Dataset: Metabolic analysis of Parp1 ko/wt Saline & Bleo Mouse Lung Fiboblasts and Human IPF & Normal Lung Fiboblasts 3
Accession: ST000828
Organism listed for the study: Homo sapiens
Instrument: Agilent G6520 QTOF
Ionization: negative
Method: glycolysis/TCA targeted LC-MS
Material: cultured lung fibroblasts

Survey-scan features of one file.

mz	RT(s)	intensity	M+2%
568.266	655	7.2e3	-
261.056	655	5.9e3	-
522.281	657	6.2e3	-
208.933	657	6.1e3	-
172.957	657	3.3e3	-
232.923	661	3.7e3	-
544.266	662	6.0e3	-
300.037	666	6.0e3	-
286.932	666	3.4e3	-
955.971	668	3.0e5	32
221.011	668	3.1e4	7
298.988	668	1.5e4	-
855.976	668	8.3e3	-
199.037	669	1.3e4	-
293.032	669	7.1e3	-
148.987	669	5.4e3	-
150.886	669	4.2e3	-
94.924	671	7.2e3	-
152.883	671	5.2e3	-
92.927	672	9.5e3	-
146.982	672	9.2e3	-
326.758	672	4.5e3	-
1010.025	673	2.0e4	-
268.800	673	1.5e4	-
270.796	673	1.0e4	-
266.803	673	9.3e3	-
328.755	673	3.6e3	-
442.675	673	3.4e3	-
500.634	673	3.4e3	-
502.630	674	4.3e3	-
444.672	674	4.2e3	-
560.589	674	3.7e3	-
562.586	675	3.5e3	-
218.103	676	4.2e4	2
189.040	676	2.0e4	-
171.027	676	1.1e4	-
89.024	686	3.4e3	-
128.034	687	1.4e4	-
152.995	688	4.2e3	-
118.969	700	7.4e3	-
185.023	700	5.0e3	-
306.025	705	3.1e3	-
526.983	707	3.8e3	-
141.016	710	1.9e5	-
362.979	710	7.9e3	-
116.972	711	2.0e4	-
207.069	711	7.2e3	-
551.028	711	5.8e3	-
59.014	712	3.5e4	-
387.024	712	2.0e4	-
280.977	712	5.6e3	-
223.019	713	1.6e4	-
305.022	715	2.7e4	-
175.042	715	1.5e4	-
193.053	716	3.1e3	-
469.027	717	9.4e3	-
142.019	718	9.6e3	-
328.983	718	3.5e3	-
492.987	719	3.2e3	-
444.982	720	5.1e3	-
217.004	720	3.8e3	-
345.014	726	6.6e3	-
320.971	727	3.3e3	-
410.985	729	4.1e3	-
427.016	729	3.9e3	-
246.980	747	3.1e3	-
135.029	753	9.2e3	-
451.089	766	6.4e4	-
450.092	767	1.6e4	-
165.040	768	8.5e3	-
217.003	771	3.7e3	-
245.042	775	2.6e4	-
469.096	775	4.2e3	-
195.050	780	9.0e3	5
308.097	792	5.1e3	-
145.013	797	3.4e3	-
112.987	798	1.5e4	-
181.010	799	3.6e3	-
142.998	800	2.7e4	-
173.008	800	2.6e4	-
228.003	800	8.2e3	-
87.008	800	3.2e3	-
226.996	801	7.4e4	-
175.025	802	8.4e4	2
228.993	802	2.6e4	-
226.012	802	1.1e4	-
210.983	802	5.3e3	-
190.035	802	4.0e3	-
99.008	803	2.3e4	-
208.985	803	1.4e4	-
129.019	803	1.1e4	-
111.008	803	6.3e3	-
151.025	804	4.2e4	1
191.019	804	7.7e3	-
115.003	804	7.2e3	-
57.035	804	5.0e3	-
324.092	812	9.2e3	-
175.034	824	8.5e3	-
176.983	827	4.4e3	-
437.072	828	3.1e3	-
146.045	842	5.2e3	-
211.970	857	7.1e3	-
236.014	857	4.0e3	-
167.020	858	2.2e4	-
331.013	859	1.3e4	-
309.031	859	1.2e4	-
189.988	859	1.0e4	-
154.011	860	1.7e4	-
442.067	860	6.9e3	-
88.040	860	6.1e3	-
191.986	860	4.4e3	-
345.008	860	4.4e3	-
214.032	860	4.1e3	-
464.049	860	3.2e3	-
132.030	861	2.5e5	1
287.049	861	5.6e4	3
115.003	861	1.1e4	-
346.994	861	3.6e3	12
486.031	862	4.9e3	-
114.019	862	4.5e3	-
323.046	868	9.2e3	-
301.065	869	2.5e4	-
168.027	874	2.9e4	-
217.002	874	3.7e3	-
315.080	875	5.5e4	3
128.035	875	4.4e4	-
168.028	875	2.9e4	-
228.048	875	4.2e3	-
353.036	875	3.2e3	-
146.045	876	4.0e5	1
337.062	876	2.1e4	4
673.478	876	3.8e3	-
528.078	876	3.5e3	-
129.034	876	3.5e3	-
331.054	876	3.4e3	-
359.043	877	1.3e4	-
102.056	877	4.7e3	-
204.004	878	1.7e4	-
645.448	878	1.1e4	-
206.001	878	6.5e3	-
671.463	879	3.8e3	-
647.461	879	3.3e3	-
225.986	882	6.5e3	-
160.061	890	7.6e3	-
168.042	897	3.1e4	-
242.079	897	1.6e4	-
218.034	898	7.9e3	-
134.894	898	5.3e3	-
197.969	932	8.4e3	-
445.051	934	1.2e4	4
78.959	934	1.2e4	-
303.012	934	1.0e4	-
281.029	934	8.9e3	-
318.985	934	7.3e3	-
444.030	934	3.5e3	-
140.011	935	9.2e4	-
217.989	935	6.5e3	-
222.014	935	3.2e3	-
288.119	936	6.5e3	-
213.944	936	3.5e3	-
387.115	936	3.1e3	-
320.090	938	4.0e3	-
274.103	939	4.5e3	-
419.062	948	2.1e4	-
418.066	948	5.4e3	-
437.073	953	1.5e4	6
420.066	954	3.4e3	-
645.448	959	4.4e3	-
436.076	959	3.5e3	-
247.040	965	6.0e3	-
193.099	973	4.2e3	-
386.015	974	3.4e3	48
272.088	975	2.0e4	-
329.060	975	5.5e3	-
306.076	977	5.4e5	6
635.140	977	1.8e4	15
673.096	977	7.2e3	26
657.122	977	5.2e3	19
328.057	978	3.8e4	-
143.045	978	5.5e3	-
254.076	978	3.2e3	-
689.069	978	3.1e3	-
344.031	979	3.2e4	15
651.113	979	1.4e4	21
128.035	980	4.6e3	-
401.989	982	5.8e3	-
248.972	986	8.0e3	-
309.099	993	3.1e3	-
173.006	995	3.1e3	-
174.040	999	1.9e4	-
161.045	1001	4.2e3	-
129.019	1001	3.9e3	-
147.029	1002	1.3e4	-
187.096	1004	3.2e3	-
613.138	1006	1.0e4	8
135.028	1009	7.1e3	-
133.013	1011	1.6e5	-
71.014	1011	6.8e3	-
115.003	1012	3.1e4	-
629.133	1012	4.0e3	8
586.094	1014	1.6e4	7
300.048	1018	4.9e3	-
286.968	1018	3.4e3	-
229.011	1019	4.6e4	-
171.005	1019	1.3e4	-
138.979	1020	4.6e3	-
278.033	1022	4.0e3	-
96.969	1023	1.0e4	-
265.041	1024	1.4e4	-
357.087	1024	6.0e3	-
489.039	1024	5.9e3	-
289.032	1025	2.5e4	-
549.060	1027	4.3e3	-
316.979	1028	5.0e3	-
134.898	1028	3.3e3	-
378.970	1028	3.3e3	-
259.022	1029	1.3e5	-
356.990	1029	1.1e4	13
332.954	1029	6.3e3	-
557.006	1029	5.0e3	-
784.147	1029	4.3e3	-
290.034	1029	4.0e3	-
261.035	1029	3.6e3	-
519.050	1030	1.3e4	7
608.077	1030	4.7e3	-
199.000	1030	4.2e3	-
394.944	1030	3.9e3	-
541.032	1030	3.8e3	-
146.046	1031	6.4e3	-
563.064	1032	3.6e3	-
606.072	1033	8.2e4	-
628.055	1034	7.5e3	9
302.532	1034	7.4e3	-
644.029	1035	1.1e4	14
322.043	1037	2.4e4	-
565.046	1038	6.9e4	5
603.002	1038	1.2e4	13
154.946	1038	3.3e3	-
587.027	1039	6.8e3	-
425.079	1040	9.7e3	11
346.055	1044	1.5e5	3
693.116	1044	7.7e3	-
384.010	1044	4.1e3	-
421.984	1044	3.6e3	-
419.988	1045	7.3e3	-
404.014	1045	5.1e3	52
731.073	1045	4.1e3	16
275.088	1047	1.1e4	-
670.090	1047	4.3e3	-
121.029	1047	3.1e3	-
323.028	1048	5.8e4	3
247.041	1048	3.6e3	-
444.030	1050	6.9e3	-
481.986	1050	3.6e3	-
254.979	1051	4.6e3	-
421.002	1051	4.0e3	-
154.935	1055	4.3e3	-
606.065	1063	3.4e3	-
168.990	1065	4.3e3	-
174.946	1071	2.5e4	-
352.859	1071	4.4e3	-
234.910	1071	4.3e3	-
198.917	1072	4.3e3	-
314.899	1073	4.4e3	-
194.946	1074	1.0e4	-
176.937	1074	9.6e3	-
216.927	1074	9.1e3	-
466.809	1074	4.1e3	-
558.063	1074	3.8e3	-
232.902	1075	1.5e4	-
330.879	1075	7.4e3	-
96.969	1076	9.4e3	-
368.833	1076	4.4e3	-
214.892	1079	3.6e3	-
170.902	1082	3.6e3	-
991.484	1085	3.6e3	-
991.685	1088	3.5e3	-
785.025	1088	3.4e3	32
134.894	1090	1.0e4	-
136.892	1090	4.0e3	-
272.088	1091	3.3e3	-
649.098	1093	4.0e4	22
633.125	1093	1.2e4	14
611.143	1094	1.2e5	14
687.054	1094	1.2e4	29
671.080	1094	7.9e3	22
725.010	1094	4.6e3	35
305.067	1095	2.2e4	-
709.036	1097	4.6e3	35
362.049	1103	6.6e4	3
435.981	1104	4.8e3	53
400.005	1105	8.5e3	-
247.041	1115	6.0e3	-
385.997	1124	3.9e3	-
369.020	1125	6.5e3	-
422.964	1125	3.8e3	-
695.085	1126	8.4e3	-
733.040	1126	6.8e3	14
458.926	1126	6.0e3	-
386.994	1126	3.2e3	-
347.039	1127	1.5e5	3
384.994	1127	2.7e4	-
442.952	1128	3.5e3	-
420.970	1129	6.5e3	-
353.002	1129	3.3e3	-
460.923	1130	3.1e3	-
271.999	1143	4.0e3	-
111.008	1151	7.8e3	-
197.039	1152	1.9e4	-
191.019	1153	1.6e5	-
302.908	1153	3.4e3	-
228.978	1154	4.5e3	-
173.006	1157	6.9e3	-
129.019	1158	7.3e3	-
579.025	1158	5.2e3	-
156.990	1173	5.0e3	-
463.976	1192	5.1e3	12
426.020	1193	1.7e4	4
173.001	1214	3.5e3	-
338.989	1224	7.7e3	-
173.004	1224	3.5e3	-
376.943	1225	4.0e3	-
996.010	1246	8.2e4	4
1040.037	1246	4.1e4	5
727.991	1246	5.9e3	-
286.910	1263	3.2e3	-
210.926	1293	3.1e3	-
210.928	1519	3.8e3	-
174.954	1541	3.1e3	-
208.934	1580	7.4e3	-
136.935	1596	3.1e3	-
232.923	1599	6.5e3	-
154.946	1602	1.2e4	-
173.957	1604	3.5e3	-
172.957	1605	2.6e4	-
174.954	1609	3.3e3	-
241.216	1631	4.0e3	-
311.168	1632	4.0e3	-
645.448	1645	3.8e3	-
673.479	1648	4.5e3	-
747.514	1657	3.8e3	-
217.002	1739	3.5e3	-
805.984	1878	1.3e5	3
1040.037	1878	6.5e4	5
939.998	1878	1.3e4	-
896.015	1878	1.1e4	-
998.015	1878	1.1e4	-
827.984	1878	5.8e3	-
285.100	1966	3.3e3	-
996.011	2003	2.9e5	4
261.057	2003	7.9e3	-
967.998	2003	4.9e3	-
1040.038	2004	8.2e4	5
982.994	2004	2.3e4	4
727.991	2004	2.3e4	-
896.015	2004	1.0e4	-
827.985	2004	7.3e3	-
151.054	2004	6.2e3	-
581.957	2004	5.1e3	-
1176.230	2004	3.2e3	-
